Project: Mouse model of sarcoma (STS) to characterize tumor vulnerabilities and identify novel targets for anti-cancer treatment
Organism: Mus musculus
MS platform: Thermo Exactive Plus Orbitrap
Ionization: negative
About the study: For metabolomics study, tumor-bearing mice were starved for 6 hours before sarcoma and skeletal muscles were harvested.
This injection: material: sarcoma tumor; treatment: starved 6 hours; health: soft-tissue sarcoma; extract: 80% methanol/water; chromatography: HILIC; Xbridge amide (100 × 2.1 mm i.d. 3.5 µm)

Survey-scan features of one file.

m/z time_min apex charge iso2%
147.045 6.66 1.0e6 1 -
818.596 6.66 7.1e5 1 13
892.612 6.66 4.2e5 1 20
130.087 6.78 4.9e7 1 -
117.019 6.78 7.0e6 1 1
131.090 6.78 3.1e6 1 1
212.090 6.78 5.5e5 1 -
282.085 6.86 8.0e5 1 1
151.061 6.86 7.8e5 1 1
175.025 6.89 1.1e7 1 1
222.098 7.04 1.1e6 1 1
258.075 7.04 8.7e5 1 32
148.044 7.10 4.7e6 1 5
135.030 7.13 1.3e6 1 1
245.043 7.13 1.1e6 1 2
217.003 7.15 3.2e6 1 1
167.021 7.15 3.1e6 1 -
201.025 7.15 3.1e6 1 14
141.017 7.15 1.4e6 - -
166.029 7.19 1.9e6 1 13
292.036 7.19 5.6e5 - -
291.044 7.21 7.5e5 - -
124.002 7.23 4.3e6 - -
106.981 7.23 1.5e6 - -
123.999 7.23 9.9e5 - -
123.991 7.23 5.4e5 - -
124.052 7.24 1.1e6 - -
124.022 7.24 9.8e5 - -
123.963 7.24 8.7e5 - -
812.093 7.24 4.6e5 2 -
936.607 7.26 1.7e6 2 -
250.021 7.26 8.5e5 - -
503.042 7.26 4.4e5 - -
124.007 7.28 9.3e8 1 5
249.022 7.28 9.9e7 1 9
499.051 7.28 3.7e7 1 16
125.010 7.28 2.1e7 - -
624.068 7.28 1.6e7 1 23
749.086 7.28 1.3e7 1 33
874.101 7.28 1.0e7 1 34
125.007 7.28 7.7e6 1 14
374.037 7.28 6.0e6 1 14
125.004 7.28 3.5e6 1 31
116.072 7.28 3.3e6 - -
106.981 7.28 1.9e6 - -
999.115 7.28 1.4e6 - -
874.602 7.28 1.2e6 1 35
811.592 7.28 9.7e5 1 -
180.067 7.30 5.4e6 - -
396.007 7.32 5.8e5 1 35
411.984 7.32 5.6e5 - -
521.034 7.32 4.2e5 - -
271.004 7.34 2.2e6 - -
245.043 7.34 9.6e5 - -
281.997 7.34 7.9e5 - -
266.019 7.34 7.4e5 1 14
286.978 7.34 5.7e5 - -
331.013 7.34 5.3e5 - -
346.990 7.34 4.8e5 - -
116.072 7.36 1.2e7 1 -
452.138 7.36 9.5e5 1 8
114.056 7.40 2.3e7 1 -
115.059 7.40 1.3e6 1 4
131.035 7.40 6.3e5 1 -
294.120 7.42 1.1e6 1 -
128.072 7.42 1.0e6 1 -
195.051 7.44 7.9e6 1 1
181.072 7.44 4.9e6 1 1
201.025 7.44 3.6e6 1 15
141.017 7.44 1.6e6 - -
304.071 7.44 7.6e5 1 4
165.040 7.44 5.1e5 1 -
217.003 7.46 4.8e6 1 1
586.097 7.46 4.5e6 1 4
179.056 7.46 4.2e6 1 1
215.033 7.46 1.9e6 1 34
287.161 7.46 1.6e6 1 -
213.125 7.46 5.0e5 1 -
239.077 7.46 4.2e5 1 -
113.025 7.48 2.1e6 1 -
161.046 7.48 9.0e5 1 -
143.035 7.48 7.9e5 1 -
119.035 7.48 4.0e5 1 20
101.024 7.50 9.7e5 1 -
174.041 7.52 4.4e6 1 1
181.029 7.52 1.6e6 1 5
147.030 7.52 1.0e6 1 -
304.061 7.54 1.4e6 1 -
167.997 7.54 6.1e5 - -
133.014 7.56 3.8e7 1 1
115.004 7.56 4.5e6 1 1
125.018 7.56 7.0e5 - -
174.992 7.56 4.6e5 - -
192.991 7.56 4.4e5 1 -
226.996 7.58 9.5e5 1 -
308.099 7.58 7.1e5 1 -
558.066 7.60 1.4e7 1 4
303.084 7.60 1.4e6 1 -
286.060 7.60 9.3e5 1 4
285.073 7.60 6.4e5 1 -
331.072 7.60 4.0e5 1 -
346.056 7.62 2.9e7 1 2
518.069 7.62 7.6e5 - -
516.054 7.62 5.8e5 - -
171.006 7.64 2.1e7 1 -
606.075 7.64 9.7e6 1 5
302.534 7.64 6.0e6 2 -
195.051 7.64 5.1e6 1 2
341.005 7.64 1.8e6 1 -
338.989 7.64 1.5e6 - -
239.034 7.64 1.5e6 1 -
168.028 7.64 8.9e5 - -
343.020 7.64 8.6e5 - -
146.039 7.64 6.2e5 - -
244.014 7.64 5.0e5 - -
193.035 7.64 4.8e5 - -
365.049 7.64 4.2e5 - -
128.035 7.66 2.8e7 1 -
102.056 7.66 1.4e7 1 -
147.049 7.66 9.0e6 1 -
168.991 7.66 4.4e6 1 4
476.075 7.66 3.2e6 1 -
324.094 7.66 2.7e6 1 -
630.115 7.66 2.2e6 1 -
478.090 7.66 2.2e6 1 -
272.089 7.66 1.7e6 1 -
493.027 7.66 1.7e6 1 -
148.050 7.66 1.3e6 - -
495.042 7.66 1.1e6 1 -
653.142 7.66 1.0e6 - -
613.163 7.66 9.2e5 - -
315.081 7.66 7.7e5 - -
328.058 7.66 7.6e5 - -
288.066 7.66 6.8e5 1 -
108.012 7.66 6.3e5 - -
288.120 7.66 5.1e5 - -
318.059 7.66 4.1e5 - -
306.077 7.68 1.3e8 1 4
323.029 7.68 4.1e7 1 2
654.126 7.68 1.1e7 1 6
519.053 7.68 2.3e6 - -
517.038 7.68 2.2e6 1 -
494.093 7.68 1.6e6 1 -
146.040 7.68 1.1e6 - -
146.052 7.68 1.0e6 - -
135.030 7.68 9.3e5 1 -
694.106 7.68 9.1e5 - -
462.059 7.68 7.6e5 - -
146.051 7.68 7.0e5 - -
399.010 7.68 4.9e5 - -
647.067 7.68 4.6e5 - -
536.095 7.68 4.4e5 - -
479.010 7.68 4.1e5 - -
347.040 7.70 3.4e8 1 2
695.090 7.70 2.6e7 1 5
671.077 7.70 3.5e6 1 -
154.975 7.70 3.4e6 - -
404.054 7.70 2.6e6 1 -
130.051 7.70 2.1e6 1 -
244.023 7.70 2.0e6 - -
503.022 7.70 7.5e5 - -
444.033 7.70 6.9e5 - -
369.022 7.70 6.2e5 - -
472.054 7.70 5.9e5 - -
487.027 7.70 5.5e5 - -
268.984 7.70 5.4e5 - -
266.968 7.70 5.0e5 - -
445.017 7.72 6.0e7 1 3
421.006 7.72 5.3e6 1 4
173.016 7.72 5.3e6 2 -
565.049 7.72 3.7e6 1 -
267.074 7.72 3.5e6 1 -
184.986 7.72 3.4e6 1 -
826.160 7.72 2.8e6 - -
138.980 7.72 1.5e6 - -
542.993 7.72 1.4e6 - -
577.060 7.72 1.3e6 1 -
282.021 7.72 7.5e5 2 -
112.052 7.72 5.6e5 - -
313.044 7.72 4.8e5 - -
211.001 7.72 4.8e5 - -
533.032 7.72 4.7e5 - -
466.999 7.72 4.0e5 - -
229.012 7.73 9.7e6 1 2
478.109 7.73 4.2e6 1 3
354.061 7.73 3.4e6 1 -
576.087 7.73 2.3e6 - -
674.067 7.73 1.8e6 1 -
326.989 7.73 1.8e6 - -
707.159 7.73 1.1e6 1 -
609.179 7.73 1.0e6 1 -
805.137 7.73 9.5e5 1 -
838.231 7.73 8.8e5 - -
936.206 7.73 7.2e5 1 -
772.045 7.73 7.1e5 - -
194.937 7.73 6.9e5 - -
903.114 7.73 4.6e5 - -
132.030 7.75 3.3e7 1 1
160.062 7.75 2.7e6 1 -
257.007 7.75 1.4e6 - -
521.970 7.75 1.1e6 - -
300.049 7.75 8.6e5 - -
740.251 7.75 7.9e5 1 -
243.028 7.75 7.8e5 - -
230.007 7.75 6.0e5 - -
194.946 7.77 4.6e7 1 2
176.936 7.77 3.8e7 1 1
130.062 7.77 2.4e7 1 1
228.039 7.77 1.2e7 1 1
457.086 7.77 7.5e6 1 3
292.924 7.77 7.4e6 - -
359.109 7.77 5.0e6 1 -
555.064 7.77 4.9e6 1 4
158.925 7.77 4.5e6 - -
423.993 7.77 3.8e6 1 3
326.016 7.77 3.3e6 1 2
621.250 7.77 3.2e6 1 -
490.178 7.77 2.9e6 1 -
261.132 7.77 2.8e6 1 -
588.156 7.77 2.7e6 1 -
420.022 7.77 1.5e6 1 -
719.228 7.77 1.4e6 1 -
653.041 7.77 1.3e6 1 -
850.300 7.77 1.2e6 1 -
258.039 7.77 1.1e6 - -
686.136 7.77 1.1e6 1 -
752.322 7.77 1.1e6 - -
338.067 7.77 1.0e6 - -
817.205 7.77 1.0e6 1 -
948.278 7.77 9.2e5 1 -
392.201 7.77 8.8e5 - -
247.057 7.77 8.6e5 - -
915.183 7.77 6.2e5 - -
883.392 7.77 6.0e5 - -
784.113 7.77 5.9e5 - -
273.038 7.77 5.9e5 - -
981.369 7.77 5.7e5 - -
231.099 7.77 5.3e5 - -
654.342 7.77 4.4e5 - -
229.047 7.77 4.3e5 - -
272.054 7.77 4.3e5 - -
353.078 7.77 4.3e5 - -
261.073 7.77 4.3e5 - -
304.061 7.77 4.1e5 - -
362.051 7.79 6.7e6 1 3
322.045 7.79 5.8e6 1 -
321.088 7.79 4.5e6 1 4
112.052 7.79 2.7e6 1 -
233.078 7.79 2.3e6 1 -
289.033 7.79 1.5e6 1 -
357.104 7.79 9.6e5 1 -
250.021 7.79 6.9e5 - -
274.105 7.79 6.1e5 - -
216.928 7.79 5.0e5 - -
460.028 7.79 4.9e5 - -
426.022 7.81 4.4e6 1 7
390.092 7.81 2.7e6 1 -
521.161 7.81 2.0e6 1 -
619.141 7.81 2.0e6 1 5
760.084 7.81 1.9e6 1 6
662.104 7.81 1.8e6 1 7
793.176 7.81 1.6e6 1 -
540.053 7.81 1.3e6 1 -
258.075 7.81 1.3e6 - -
291.168 7.81 1.1e6 - -
717.119 7.81 9.8e5 1 -
488.069 7.81 9.3e5 1 -
586.047 7.81 8.1e5 - -
356.052 7.81 6.8e5 - -
217.083 7.81 5.1e5 - -
750.213 7.81 4.3e5 - -
357.000 7.83 2.8e7 1 3
454.976 7.83 1.2e6 - -
220.119 7.83 8.4e5 1 -
146.082 7.83 7.0e5 - -
518.104 7.83 6.2e5 1 -
420.128 7.83 5.5e5 - -
173.093 7.83 4.9e5 - -
259.022 7.85 2.3e8 1 2
519.052 7.85 3.4e7 1 4
199.001 7.85 4.4e6 1 2
333.060 7.85 2.7e6 1 2
607.070 7.85 2.5e6 1 6
650.124 7.85 7.6e5 - -
338.989 7.85 6.6e5 1 -
241.012 7.85 5.6e5 - -
748.104 7.85 5.4e5 - -
402.995 7.85 5.4e5 - -
487.100 7.85 5.2e5 1 -
541.034 7.85 4.8e5 - -
585.078 7.85 4.6e5 - -
429.021 7.85 4.1e5 - -
547.121 7.85 4.0e5 1 -
445.053 7.87 2.9e6 1 -
378.982 7.87 7.3e5 1 -
203.067 7.87 5.7e5 - -
337.083 7.89 6.9e6 1 3
118.051 7.89 5.0e6 1 1
305.069 7.89 4.2e6 2 -
611.147 7.89 3.1e6 1 9
597.113 7.89 7.3e5 1 -
141.017 7.89 7.0e5 - -
174.947 7.89 5.6e5 - -
191.020 7.91 3.4e7 1 1
102.056 7.91 3.6e6 1 -
111.009 7.91 3.5e6 1 -
189.052 7.91 1.4e6 1 -
222.135 7.91 6.4e5 1 -
287.161 7.91 6.1e5 1 -
173.009 7.91 5.0e5 - -
346.119 7.93 4.9e5 1 -
243.039 7.94 2.8e6 1 2
516.125 7.94 2.6e6 1 3
331.128 7.94 2.1e6 1 -
387.165 7.94 1.0e6 1 -
375.154 7.94 9.9e5 1 -
452.050 7.94 9.8e5 1 -
265.021 7.94 6.8e5 1 -
359.159 7.94 4.6e5 - -
145.062 7.96 1.3e8 1 1
316.117 7.96 4.8e7 1 2
402.165 7.96 2.9e7 1 2
242.080 7.96 2.7e7 1 1
354.073 7.96 1.5e7 1 2
127.051 7.96 1.3e7 1 -
146.065 7.96 7.4e6 1 -
128.035 7.96 7.1e6 1 1
171.006 7.96 3.2e6 1 -
659.270 7.96 1.9e6 1 -
573.220 7.96 1.4e6 1 -
125.036 7.96 1.1e6 1 4
313.113 7.96 1.1e6 1 -
302.101 7.96 1.1e6 1 -
146.059 7.96 1.1e6 1 -
611.178 7.96 1.0e6 1 -
256.096 7.96 8.1e5 1 -
197.022 7.96 6.3e5 - -
604.143 7.96 5.1e5 1 -
428.110 7.96 4.4e5 - -
107.025 7.96 4.1e5 - -
318.096 7.98 1.4e6 1 -
112.052 7.98 1.3e6 - -
115.004 7.98 6.4e5 - -
227.065 7.98 6.2e5 1 -
131.046 8.00 4.2e6 1 1
361.138 8.00 3.0e6 1 -
397.115 8.00 2.9e6 1 3
471.152 8.00 2.0e6 1 -
388.149 8.00 8.2e5 - -
286.081 8.00 5.2e5 - -
214.049 8.02 4.5e7 1 1
104.035 8.02 3.9e6 1 -
312.026 8.02 1.1e6 1 -
140.012 8.04 1.1e7 - -
113.036 8.04 9.9e5 1 3
237.989 8.04 9.2e5 - -
429.105 8.04 4.1e5 1 -
131.082 8.06 1.2e7 1 -
174.088 8.06 7.2e6 1 1
272.065 8.06 8.5e5 1 -
315.108 8.06 5.4e5 - -
425.081 8.08 1.5e6 1 -
343.125 8.10 5.9e5 1 -
341.109 8.10 4.9e5 1 4
255.075 8.10 4.3e5 1 -
439.086 8.16 6.1e5 1 -
320.076 8.18 7.5e5 1 5
179.056 8.20 9.1e7 1 1
239.077 8.20 3.2e7 1 2
161.046 8.20 8.5e6 1 1
154.062 8.20 5.3e6 1 1
277.033 8.20 3.7e6 1 2
359.120 8.20 2.1e6 1 -
216.099 8.20 1.2e6 1 -
125.024 8.20 1.2e6 1 -
261.059 8.20 9.7e5 1 -
184.986 8.20 7.6e5 1 -
132.030 8.20 6.7e5 1 -
141.019 8.20 6.1e5 1 -
225.062 8.20 5.9e5 1 -
201.038 8.20 5.0e5 - -
159.030 8.20 4.3e5 1 14
299.015 8.20 4.1e5 1 -
168.043 8.22 1.3e6 1 -
297.157 8.22 5.2e5 1 -
268.086 8.24 9.5e5 1 4
264.109 8.24 5.9e5 1 -
307.115 8.26 1.0e6 1 2
141.017 8.33 1.7e6 - -
451.206 8.37 3.4e6 1 -
323.076 8.37 1.3e6 1 -
247.081 8.37 1.3e6 - -
307.103 8.37 8.7e5 1 -
473.188 8.37 6.5e5 1 -
345.059 8.37 4.2e5 - -
225.099 8.39 1.6e8 1 -
226.097 8.39 2.2e6 - -
181.110 8.39 1.2e6 1 -
110.072 8.39 7.8e5 1 -
465.222 8.41 6.1e6 1 3
